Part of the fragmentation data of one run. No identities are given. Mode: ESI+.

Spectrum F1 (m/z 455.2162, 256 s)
107.0596=0.326,
108.0445=0.404,
108.0632=0.326,
119.0613=0.503,
120.0439=0.631,
121.0479=0.362,
121.0756=0.546,
149.0710=0.943,
150.0718=0.354,
176.1087=0.369,
218.9169=0.383,
219.0650=0.887,
220.0762=0.347,
275.1164=0.518,
367.1302=1.000,
389.1551=0.958,
412.4868=0.369,
424.1884=0.503

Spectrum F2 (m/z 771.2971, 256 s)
166.0714=0.216,
167.0449=0.169,
175.8632=0.188,
193.1211=0.165,
195.0574=0.212,
232.0693=0.686,
232.1384=0.180,
233.0839=0.302,
311.0339=0.212,
372.0412=0.196,
389.1598=0.169,
403.2081=0.455,
404.2162=0.592,
405.1350=1.000,
406.1373=0.235,
407.1199=0.188,
407.1466=0.204,
519.0862=0.204

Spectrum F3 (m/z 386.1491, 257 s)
95.0915=0.828,
97.0638=0.862,
119.0839=0.914,
121.1009=0.931,
141.0538=0.914,
142.0828=0.828,
153.0583=0.983,
157.0972=0.914,
168.0110=0.879,
172.0961=1.000,
172.1237=0.965,
175.1065=0.879,
183.1167=0.862,
226.0504=0.914,
230.9815=0.914,
247.1319=0.879,
331.7653=0.896,
349.0854=0.862

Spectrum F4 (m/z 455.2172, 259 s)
107.0559=0.336,
108.8446=0.366,
118.0558=0.336,
121.0370=0.358,
121.0808=0.388,
130.0675=0.336,
144.0633=0.470,
149.0670=0.336,
197.0555=0.679,
219.0671=0.343,
225.0580=0.321,
231.0601=0.336,
257.8168=0.351,
275.1221=0.440,
283.0724=0.440,
296.0689=0.313,
389.1731=1.000,
396.1833=0.448

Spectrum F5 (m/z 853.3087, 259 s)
177.8642=0.478,
309.0049=0.367,
325.1213=0.444,
353.0868=0.433,
375.8321=0.333,
389.1561=1.000,
389.2222=0.389,
390.1376=0.367,
390.1789=0.478,
487.1489=0.422,
504.1096=0.389,
509.1134=0.367,
531.1171=0.389,
567.0933=0.378,
603.0697=0.333,
611.0775=0.467,
630.1060=0.422,
756.1440=0.500

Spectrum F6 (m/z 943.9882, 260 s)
239.0795=0.204,
253.2043=0.232,
265.0545=0.210,
296.9981=0.227,
303.0898=0.315,
311.2134=0.232,
419.1718=0.265,
431.2662=0.210,
439.0883=0.204,
466.1701=0.210,
476.0906=0.210,
476.9682=0.227,
481.1414=0.254,
487.1482=1.000,
487.2814=0.249,
488.1454=0.608,
498.0883=0.298,
499.1007=0.215

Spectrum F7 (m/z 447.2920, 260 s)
154.9062=0.121,
203.8949=0.209,
237.1446=0.155,
291.6817=0.039,
308.7885=0.175,
331.0338=0.306,
356.2847=0.024,
362.2033=0.160,
373.1982=0.219,
430.2170=0.170,
445.2319=0.155,
447.2978=1.000

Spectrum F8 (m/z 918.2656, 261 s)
144.0676=0.087,
196.2410=0.057,
281.3299=0.057,
283.0634=0.157,
284.0640=0.096,
295.0622=0.144,
334.8764=0.056,
362.1041=0.072,
433.9394=0.073,
454.1155=1.000,
455.1222=0.306,
456.1234=0.072,
657.9614=0.060,
677.9867=0.211,
769.9868=0.065,
789.9749=0.067,
790.0059=0.066,
791.0086=0.058

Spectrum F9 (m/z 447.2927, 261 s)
129.8976=0.980,
161.8972=0.706,
172.0964=0.824,
213.1052=0.784,
253.0778=0.235,
266.3296=0.863,
277.8523=0.549,
287.9515=1.000,
301.0975=0.765,
311.0486=0.451,
343.0222=0.726,
345.0706=0.647,
352.9306=0.902,
384.0807=0.941,
445.2101=0.765,
445.2742=0.882

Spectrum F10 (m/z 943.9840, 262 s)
146.0521=0.289,
225.0466=0.353,
257.0574=0.263,
285.0745=0.539,
393.7517=0.269,
397.0959=0.263,
419.1721=0.295,
455.0997=0.276,
477.0883=0.295,
487.1552=1.000,
488.1493=0.494,
489.1307=0.276,
490.1593=0.269,
492.0633=0.346,
498.0879=0.391,
499.0926=0.461,
530.0685=0.269,
646.4234=0.365

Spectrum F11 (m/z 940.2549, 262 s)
131.0183=0.122,
135.0400=0.125,
198.0883=0.138,
225.0406=0.135,
285.0745=0.195,
454.1111=0.358,
461.7269=0.141,
476.0813=0.198,
487.1507=1.000,
488.1532=0.678,
489.1580=0.244,
503.1058=0.214,
504.1152=0.119,
521.1118=0.163,
640.1791=0.117,
680.1379=0.127,
723.1622=0.122,
762.0844=0.117

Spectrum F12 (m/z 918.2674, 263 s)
144.0672=0.061,
283.0595=0.178,
295.0585=0.096,
341.0777=0.051,
380.1170=0.051,
408.1056=0.054,
449.9939=0.054,
453.9675=0.085,
454.1167=1.000,
455.1154=0.440,
456.1225=0.223,
468.9087=0.051,
498.0865=0.081,
565.9554=0.066,
565.9919=0.068,
677.9882=0.054,
678.9814=0.054,
789.9982=0.106

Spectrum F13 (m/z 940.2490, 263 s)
146.0560=0.126,
152.1123=0.177,
197.0676=0.162,
285.0712=0.325,
353.0048=0.137,
427.3319=0.134,
454.1139=0.664,
455.0936=0.190,
476.0967=0.238,
477.1094=0.134,
485.5516=0.154,
487.1502=1.000,
487.2020=0.157,
488.1521=0.373,
498.0637=0.246,
744.1089=0.157,
798.4673=0.177,
854.1077=0.146

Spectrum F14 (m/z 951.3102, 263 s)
176.0322=0.157,
231.0936=0.168,
285.0699=0.164,
286.0797=0.172,
327.0263=0.265,
410.0936=0.179,
416.8480=0.175,
451.2444=0.175,
453.9119=0.198,
454.1258=0.295,
476.0920=0.160,
487.1497=0.832,
487.8831=0.205,
496.3469=0.187,
498.0767=1.000,
499.0811=0.410,
503.1143=0.190,
678.2747=0.175

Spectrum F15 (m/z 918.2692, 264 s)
132.0680=0.021,
172.0594=0.040,
256.9633=0.021,
283.0615=0.206,
284.0670=0.036,
295.0617=0.043,
296.0611=0.021,
341.0636=0.038,
380.1147=0.022,
408.1055=0.034,
454.1139=1.000,
454.1923=0.030,
455.1179=0.393,
456.1202=0.057,
457.1227=0.020,
465.1722=0.020,
565.9496=0.027,
789.9769=0.033

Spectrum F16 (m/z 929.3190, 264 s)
146.0600=0.776,
162.0539=0.168,
186.0542=0.166,
204.0662=0.275,
216.0814=0.136,
217.0880=0.242,
332.1105=0.101,
419.1593=1.000,
420.1632=0.379,
447.1603=0.265,
454.1176=0.120,
455.1147=0.104,
465.1652=0.957,
466.1683=0.358,
467.1704=0.113,
476.0936=0.346,
477.1068=0.143,
503.1113=0.104

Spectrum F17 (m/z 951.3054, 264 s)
147.0710=0.056,
151.0364=0.058,
198.0794=0.057,
227.0809=0.067,
285.0708=0.137,
295.0595=0.061,
336.0129=0.056,
419.1655=0.069,
435.1263=0.062,
486.3980=0.062,
487.1473=1.000,
488.1566=0.146,
489.1599=0.074,
498.0714=0.163,
499.0675=0.096,
503.1217=0.114,
521.1168=0.099,
671.5989=0.062

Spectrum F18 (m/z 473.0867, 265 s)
144.0670=0.449,
146.0590=0.623,
147.1096=0.459,
186.0520=0.439,
197.0583=0.561,
213.0757=0.469,
215.0791=0.469,
225.0341=0.408,
237.0615=0.531,
267.0603=0.439,
283.0528=0.521,
284.0640=0.745,
294.0518=0.663,
297.0422=0.398,
328.2004=0.418,
352.0964=0.398,
390.0629=0.408,
454.1126=1.000

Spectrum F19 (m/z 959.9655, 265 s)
172.0621=0.361,
181.0984=0.374,
213.0389=0.354,
219.0494=0.313,
231.0412=0.782,
243.2547=0.292,
421.4765=0.313,
454.1093=0.667,
487.1587=0.673,
488.1396=0.442,
498.0829=0.538,
499.0819=0.449,
500.0602=0.286,
503.1042=0.469,
504.0961=0.442,
509.1301=1.000,
510.1273=0.286,
537.4011=0.340

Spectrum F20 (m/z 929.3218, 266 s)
134.0571=0.123,
146.0591=0.282,
175.0868=0.202,
204.0661=0.665,
216.0921=0.106,
243.0779=0.111,
262.1056=0.183,
332.1014=0.116,
419.1616=0.949,
420.1667=0.407,
421.1696=0.123,
447.1250=0.108,
454.1092=0.120,
465.1649=1.000,
466.1663=0.312,
467.1713=0.235,
476.1012=0.351,
477.0957=0.140

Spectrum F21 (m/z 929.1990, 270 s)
107.9639=0.209,
305.0398=0.171,
389.1516=0.179,
424.9445=0.167,
427.2452=0.167,
454.1088=0.179,
476.0975=1.000,
477.0944=0.393,
497.7931=0.209,
498.0329=0.252,
499.0683=0.201,
600.0092=0.158,
638.1801=0.154,
640.1627=0.158,
662.1423=0.154,
714.0002=0.184,
727.9479=0.158,
782.1017=0.167

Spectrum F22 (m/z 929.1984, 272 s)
252.1947=0.314,
287.1275=0.292,
305.8851=0.241,
363.0373=0.292,
368.3651=0.372,
383.1094=0.336,
413.0288=0.387,
443.8382=0.270,
448.7238=0.343,
454.1289=0.255,
476.0895=1.000,
476.2594=0.255,
479.0912=0.343,
698.0301=0.307,
747.3696=0.343,
777.9164=0.277,
798.9339=0.263,
903.9221=0.248

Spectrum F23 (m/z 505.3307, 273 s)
125.0973=0.349,
158.0154=0.166,
193.0861=0.286,
234.9885=0.303,
241.0867=0.286,
251.0518=0.251,
251.1811=0.206,
304.8973=0.171,
313.1858=0.257,
391.2628=0.183,
426.2010=0.200,
437.2463=0.309,
443.3225=0.240,
444.8702=0.217,
447.2872=0.200,
454.1025=0.177,
475.1177=0.200,
505.3372=1.000

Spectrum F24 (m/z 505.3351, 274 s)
219.9813=0.105,
247.0942=0.105,
260.0235=0.074,
276.8640=0.090,
288.1266=0.077,
347.3957=0.107,
359.1866=0.074,
371.2318=0.095,
389.8863=0.084,
410.8516=0.084,
411.1744=0.092,
443.8424=0.113,
448.2181=0.097,
495.8413=0.123,
501.5125=0.113,
502.3017=0.079,
503.2656=0.087,
505.3376=1.000

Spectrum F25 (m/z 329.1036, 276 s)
100.1051=0.467,
132.0567=0.413,
133.0512=0.424,
134.9380=0.457,
166.0947=0.413,
219.8752=0.380,
225.0612=0.391,
237.0985=0.522,
240.0732=0.391,
246.8409=0.380,
268.0340=0.391,
268.0730=1.000,
284.0713=0.620,
285.0707=0.467,
296.0684=0.739,
314.0853=0.391,
315.0909=0.446,
316.8810=0.446

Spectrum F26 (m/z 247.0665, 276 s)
100.0798=0.213,
101.0732=0.197,
101.1232=0.029,
101.9515=0.213,
103.0921=0.176,
128.1124=0.297,
145.1345=0.138,
169.0757=0.109,
170.0942=0.038,
199.0612=0.197,
213.7912=0.121,
214.0560=0.105,
227.1861=0.054,
242.0865=1.000,
243.0781=0.226,
243.1029=0.100,
244.0938=0.125,
244.2088=0.071

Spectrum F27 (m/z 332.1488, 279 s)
109.0275=0.236,
133.0581=0.207,
163.0766=0.402,
167.1660=0.230,
173.0557=0.230,
191.0684=0.374,
198.1020=0.069,
218.9053=0.218,
219.0631=1.000,
220.0641=0.569,
243.0563=0.305,
260.3093=0.213,
276.0862=0.512,
277.0861=0.195,
297.0699=0.224,
332.1462=0.299

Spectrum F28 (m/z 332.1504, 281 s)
144.9139=0.168,
150.0670=0.147,
163.0770=0.330,
163.9877=0.158,
173.0587=0.165,
191.0699=0.172,
192.0669=0.151,
201.0569=0.190,
218.0579=0.211,
219.0659=1.000,
220.0728=0.158,
233.0703=0.154,
244.8594=0.190,
248.0884=0.154,
268.0631=0.204,
276.0947=0.695,
277.0925=0.398,
332.1479=0.244

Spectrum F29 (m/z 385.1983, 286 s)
134.0679=0.282,
135.0029=0.338,
186.8976=0.106,
203.0772=0.120,
217.0454=0.289,
232.0696=1.000,
242.9200=0.127,
247.2071=0.239,
284.1543=0.303,
297.1003=0.176

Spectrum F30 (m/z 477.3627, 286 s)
121.1182=0.123,
123.0909=0.177,
174.0522=0.106,
179.0742=0.123,
214.9015=0.145,
248.0558=0.116,
250.1796=1.000,
251.1879=0.374,
284.0771=0.132,
301.9889=0.110,
355.8527=0.103,
374.1407=0.113,
384.9195=0.116,
396.8815=0.116,
417.0474=0.097,
474.2814=0.106,
475.2398=0.129,
475.2788=0.106

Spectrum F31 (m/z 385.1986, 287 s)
109.1044=0.525,
124.1154=0.455,
195.0715=0.515,
204.1193=0.384,
208.9359=0.455,
216.0524=0.475,
217.0528=0.273,
222.0467=0.424,
225.0045=0.475,
229.1613=0.576,
232.0709=1.000,
233.0747=0.525,
266.1409=0.273,
297.1695=0.424,
313.1508=0.444,
314.1165=0.273,
354.9483=0.202

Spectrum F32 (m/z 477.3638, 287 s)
152.0951=0.076,
156.0751=0.076,
166.0870=0.089,
199.9777=0.112,
215.0998=0.109,
217.0922=0.104,
238.9501=0.089,
249.1572=0.117,
249.9715=0.070,
250.1791=1.000,
251.1811=0.201,
278.8481=0.104,
340.0420=0.120,
340.1154=0.094,
341.8722=0.083,
343.1318=0.125,
348.0564=0.109,
440.7578=0.078

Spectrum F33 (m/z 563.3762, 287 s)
129.0730=0.087,
149.0229=0.124,
208.8899=0.089,
212.0168=0.087,
268.9699=0.103,
286.0966=0.080,
297.0357=0.089,
299.0836=0.092,
337.1049=0.087,
399.1883=0.085,
416.5027=0.122,
423.2603=0.117,
487.3251=0.087,
503.1855=0.106,
524.8296=0.124,
558.3125=0.085,
561.3215=0.085,
563.3775=1.000

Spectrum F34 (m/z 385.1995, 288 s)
157.1036=0.307,
170.9701=0.241,
200.9837=0.235,
203.0657=0.102,
217.0374=0.253,
231.9809=0.217,
232.0724=1.000,
233.0765=0.223,
235.7947=0.084,
236.9422=0.217,
240.8520=0.139,
251.1812=0.259,
280.9457=0.343,
283.0647=0.163,
287.8936=0.289,
288.0997=0.229,
313.2177=0.193

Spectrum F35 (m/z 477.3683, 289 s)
136.0779=0.071,
141.0539=0.051,
156.9789=0.063,
202.0601=0.068,
216.2309=0.065,
233.1221=0.073,
249.1603=0.066,
250.1791=1.000,
251.1434=0.109,
251.1774=0.168,
251.2412=0.085,
252.1664=0.073,
280.0757=0.058,
294.8990=0.058,
317.9554=0.065,
318.6975=0.080,
332.1317=0.063,
475.3305=0.073

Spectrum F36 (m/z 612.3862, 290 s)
117.0868=0.263,
120.0057=0.278,
156.9439=0.323,
217.0422=0.308,
232.0743=1.000,
233.0704=0.398,
233.0946=0.346,
248.0931=0.338,
250.1791=0.376,
251.1811=0.346,
323.0683=0.444,
334.8611=0.286,
385.2094=0.534,
389.1477=0.278,
456.1490=0.256,
490.9606=0.278,
587.9750=0.308,
609.4208=0.466

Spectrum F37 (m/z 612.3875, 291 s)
95.0179=0.598,
162.9369=0.489,
215.0006=0.424,
217.0453=0.457,
226.9552=0.457,
230.0691=0.391,
232.0699=0.750,
232.9672=0.402,
233.0766=1.000,
234.0743=0.391,
235.0894=0.391,
250.1798=0.565,
251.1778=0.446,
370.8602=0.424,
385.1983=0.500,
418.0885=0.576,
450.8347=0.380,
458.8612=0.380

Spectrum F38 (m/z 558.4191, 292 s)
136.8382=1.000,
154.0948=0.754,
164.9271=0.684,
176.0719=0.930,
186.0088=0.754,
228.8391=0.509,
232.0659=0.562,
234.0134=0.702,
236.9178=0.631,
270.9615=0.649,
321.9820=0.579,
384.1739=0.649,
384.8452=0.790,
399.1287=0.930,
408.4711=0.526,
510.8579=0.842,
527.3496=0.702,
538.7914=0.631

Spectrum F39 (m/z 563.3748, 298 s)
147.0978=0.329,
151.0587=0.645,
188.9494=0.382,
283.0316=0.513,
321.1685=0.421,
331.2150=0.421,
352.3175=0.684,
371.1902=0.395,
402.0249=0.197,
411.8250=0.540,
429.1281=0.566,
482.5177=0.316,
501.8163=0.184,
552.9460=0.395,
558.0450=0.461,
560.7375=0.263,
560.9543=0.382,
561.3574=1.000

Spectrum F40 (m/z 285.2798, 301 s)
115.9762=0.411,
147.1242=0.053,
148.0430=0.463,
167.0194=0.242,
186.9873=0.179,
220.1055=0.347,
225.0553=1.000

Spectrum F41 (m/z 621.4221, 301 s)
165.0831=0.276,
183.9893=0.235,
187.0608=0.200,
232.0719=0.212,
233.0857=0.200,
262.9460=0.218,
292.8963=0.200,
324.8777=0.253,
356.9648=0.271,
377.0257=0.247,
385.2513=0.194,
408.8453=0.218,
410.2550=0.300,
512.9878=0.271,
552.7772=0.218,
599.3079=0.347,
602.1323=0.200,
621.4243=1.000

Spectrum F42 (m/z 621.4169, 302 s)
119.0808=0.061,
223.0828=0.055,
259.1704=0.072,
277.1355=0.058,
278.1802=0.078,
298.9422=0.055,
331.2108=0.058,
336.0494=0.055,
365.0984=0.121,
366.0873=0.063,
390.8928=0.067,
446.3069=0.070,
488.5776=0.083,
562.2881=0.060,
574.4776=0.055,
576.9896=0.064,
579.4495=0.058,
621.4169=1.000

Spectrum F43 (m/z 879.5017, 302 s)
138.9201=0.165,
203.2358=0.153,
257.0951=0.161,
335.0359=0.165,
335.1525=0.165,
351.0851=0.199,
360.8329=0.180,
365.1023=1.000,
365.1633=0.142,
366.1003=0.241,
367.0979=0.157,
442.9747=0.161,
537.3903=0.326,
556.8926=0.142,
582.7935=0.142,
583.8991=0.153,
611.3088=0.165,
809.9579=0.142

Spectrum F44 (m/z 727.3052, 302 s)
176.1140=0.139,
191.0697=0.132,
232.0720=1.000,
233.0793=0.271,
276.3409=0.153,
278.8976=0.142,
284.0800=0.167,
334.0821=0.153,
335.0536=0.221,
350.0735=0.146,
362.1649=0.149,
365.1050=0.302,
385.1856=0.228,
385.2157=0.231,
442.8742=0.182,
451.8743=0.182,
464.6814=0.182,
696.6791=0.149

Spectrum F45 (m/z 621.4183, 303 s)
314.7091=0.022,
315.9001=0.024,
335.0394=0.022,
343.0835=0.022,
350.0863=0.024,
365.1017=0.034,
366.0956=0.023,
368.1815=0.024,
378.3132=0.023,
409.6943=0.029,
439.6966=0.023,
487.3273=0.026,
494.0345=0.026,
514.8505=0.027,
557.4046=0.022,
581.5592=0.027,
600.3746=0.023,
621.4193=1.000

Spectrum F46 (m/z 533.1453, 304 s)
298.0550=0.148,
327.0520=0.253,
332.0482=0.485,
341.0504=1.000,
342.0536=0.202,
343.0382=0.229,
347.0680=0.224,
347.1840=0.151,
348.0783=0.267,
349.0615=0.466,
350.0516=0.518,
351.0168=0.170,
356.0745=0.704,
357.0722=0.361,
362.0966=0.148,
365.0884=0.224,
369.0337=0.164,
384.0134=0.146

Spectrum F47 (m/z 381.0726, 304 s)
151.1245=0.172,
171.0185=0.149,
182.0317=0.178,
194.0247=0.147,
203.0342=0.201,
261.0309=0.187,
275.0187=0.158,
285.0778=0.244,
293.0344=0.164,
313.0638=0.241,
314.0844=0.164,
333.0388=0.161,
333.1732=0.152,
336.0311=0.149,
341.0490=1.000,
342.0457=0.227,
349.0556=0.164,
350.0515=0.155

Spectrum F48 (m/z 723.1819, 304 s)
210.9109=0.292,
232.0666=0.389,
291.0527=0.269,
302.9195=0.251,
327.0851=0.360,
350.9284=0.303,
365.1006=0.566,
371.0782=0.257,
378.0981=0.509,
378.7198=0.274,
379.1072=0.343,
380.0999=0.263,
381.0782=1.000,
383.0818=0.280,
385.1934=0.274,
408.2292=0.257,
467.9692=0.280,
533.1371=0.251

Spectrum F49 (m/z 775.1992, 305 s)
173.0820=0.087,
206.0747=0.089,
212.0719=0.082,
221.0543=0.077,
226.9409=0.069,
242.9695=0.093,
330.1724=0.081,
350.0723=0.118,
351.0818=0.113,
357.0851=0.086,
365.1002=1.000,
366.1048=0.461,
367.1044=0.103,
381.0711=0.106,
385.1302=0.079,
423.8830=0.074,
547.8701=0.070,
663.5623=0.076

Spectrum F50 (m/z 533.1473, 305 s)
242.9230=0.367,
275.0161=0.375,
313.0945=0.350,
328.0602=0.508,
332.0339=0.367,
341.0568=0.675,
342.0529=0.442,
343.0434=0.350,
343.1208=0.433,
344.1465=0.383,
348.0669=0.417,
349.0672=0.517,
350.0607=0.392,
356.0732=1.000,
364.1106=0.442,
365.0610=0.417,
365.0901=0.692,
432.0186=0.392

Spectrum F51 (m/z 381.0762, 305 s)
116.9212=0.370,
134.0679=0.353,
164.0133=0.613,
181.0143=0.353,
185.0194=0.471,
189.0260=0.370,
194.0277=0.832,
199.1876=0.403,
212.0345=0.445,
225.0373=0.319,
227.0032=0.328,
252.0274=0.386,
263.0428=0.344,
270.0319=0.395,
284.0317=0.353,
324.0352=0.370,
333.0537=0.546,
341.0486=1.000

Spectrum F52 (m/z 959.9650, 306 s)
128.9532=0.336,
302.0995=0.354,
308.2255=0.457,
336.9479=0.440,
350.0645=0.405,
358.1879=0.371,
365.0947=1.000,
366.1049=0.448,
390.1656=0.405,
422.8592=0.388,
460.6663=0.354,
513.2493=0.345,
534.6784=0.336,
581.2001=0.440,
677.1351=0.354,
845.6948=0.336,
877.7034=0.354,
899.9896=0.379

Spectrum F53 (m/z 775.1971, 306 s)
144.0504=0.240,
192.1002=0.279,
318.8682=0.224,
335.0551=0.191,
337.1306=0.317,
350.0843=0.284,
351.0967=0.246,
361.1812=0.191,
364.8709=0.202,
365.0991=1.000,
366.1082=0.202,
367.1097=0.229,
394.9092=0.208,
396.1680=0.208,
438.3044=0.284,
581.0466=0.208,
613.5702=0.219,
773.4271=0.213

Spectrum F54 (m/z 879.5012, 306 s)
135.0028=0.182,
214.0706=0.241,
350.0836=0.175,
365.0970=1.000,
366.0906=0.143,
366.1133=0.482,
367.1212=0.182,
371.2167=0.129,
384.1075=0.129,
468.7925=0.168,
496.7816=0.154,
537.3932=0.259,
538.1401=0.140,
538.3842=0.203,
564.8779=0.129,
631.9765=0.150,
650.7513=0.189,
835.0097=0.136

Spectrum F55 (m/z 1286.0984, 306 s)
136.1012=0.131,
320.2344=0.145,
320.7083=0.121,
335.0556=0.234,
336.0826=0.152,
340.8058=0.131,
349.0932=0.141,
350.0942=0.152,
365.0986=1.000,
366.1096=0.648,
367.0958=0.135,
424.2478=0.117,
540.4095=0.166,
560.2235=0.141,
614.1077=0.114,
954.5895=0.135,
984.9643=0.114,
1005.8613=0.128

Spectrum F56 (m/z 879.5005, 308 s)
112.8995=0.223,
151.0707=0.251,
166.1432=0.320,
189.0447=0.246,
220.9298=0.223,
284.9495=0.257,
335.0431=0.223,
365.1001=1.000,
367.1034=0.280,
367.1264=0.257,
422.2000=0.246,
536.3358=0.292,
537.3947=0.206,
538.4304=0.206,
560.0626=0.234,
678.6940=0.217,
724.0812=0.206,
737.6832=0.211

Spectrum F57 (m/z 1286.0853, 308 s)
334.9739=0.511,
349.1411=0.248,
365.1017=1.000,
366.0954=0.292,
367.1093=0.285,
371.1549=0.270,
531.8099=0.248,
621.0411=0.248,
690.0599=0.263,
818.6757=0.241,
845.1150=0.299,
854.0254=0.307,
870.0362=0.263,
882.7331=0.255,
940.8090=0.241,
1033.0189=0.555,
1074.4615=0.241,
1193.7363=0.270

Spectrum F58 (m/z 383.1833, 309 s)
143.0892=0.350,
155.0770=0.210,
161.0774=0.115,
188.9162=0.344,
201.1247=0.236,
202.9862=0.210,
217.0501=1.000,
223.9278=0.274,
232.0731=0.490,
233.0729=0.204,
234.8085=0.210,
250.0689=0.191,
301.0865=0.255,
317.2423=0.255,
318.8502=0.408

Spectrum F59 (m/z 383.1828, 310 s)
146.8710=0.452,
166.1538=0.409,
184.9870=0.333,
195.0994=0.430,
217.0499=0.419,
232.0683=1.000,
236.8475=0.398,
294.2367=0.183,
297.7395=0.161,
298.1724=0.452,
315.3915=0.054,
317.0904=0.398,
327.8081=0.108,
377.1960=0.409

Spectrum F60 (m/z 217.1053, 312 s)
119.0637=1.000,
134.9475=0.607

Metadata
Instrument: maXis
This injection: method: Bruker maXis qTOF, positive ESI, C18 reversed phase LC-MS/MS; material: natural product library compound MLS001048998; run type: standard
Study: NIH Natural Products Library
